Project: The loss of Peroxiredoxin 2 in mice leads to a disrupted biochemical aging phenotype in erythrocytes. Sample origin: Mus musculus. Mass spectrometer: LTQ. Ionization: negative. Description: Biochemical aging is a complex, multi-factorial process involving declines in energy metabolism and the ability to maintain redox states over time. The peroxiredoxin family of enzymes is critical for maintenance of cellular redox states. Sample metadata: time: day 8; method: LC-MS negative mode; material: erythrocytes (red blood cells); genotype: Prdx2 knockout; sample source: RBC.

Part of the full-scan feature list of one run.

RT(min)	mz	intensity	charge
6.12	718.6	2.0e4	-
6.12	863.1	1.7e4	-
6.12	373.0	1.7e4	-
6.13	106.1	2.3e4	-
6.14	859.4	5.4e4	-
6.14	764.5	7.3e4	-
6.14	862.1	3.1e4	-
6.15	647.7	2.2e4	-
6.15	887.1	1.7e4	-
6.16	845.6	1.7e4	-
6.17	782.4	5.0e4	1
6.18	465.4	1.4e5	1
6.18	860.1	6.7e4	-
6.18	834.5	5.1e4	1
6.18	526.8	2.7e4	1
6.18	765.5	3.5e4	1
6.19	559.5	5.5e4	-
6.19	749.0	3.7e4	-
6.19	848.2	2.5e4	-
6.20	759.6	4.3e4	-
6.20	722.5	2.2e4	-
6.21	859.6	3.2e4	-
6.22	735.2	2.6e4	-
6.22	186.1	3.8e4	-
6.23	832.5	1.2e5	-
6.23	846.2	6.2e4	1
6.23	861.1	4.7e4	-
6.23	857.5	4.6e4	1
6.23	876.6	1.7e4	1
6.25	854.3	1.0e5	1
6.25	409.4	1.3e5	1
6.25	166.1	3.8e4	-
6.25	106.3	3.6e4	-
6.25	760.6	2.9e4	-
6.28	161.1	1.9e4	-
6.29	165.1	8.7e4	-
6.30	145.0	1.4e5	-
6.30	159.1	3.9e4	-
6.34	163.2	3.1e4	-
6.36	228.9	2.6e4	-
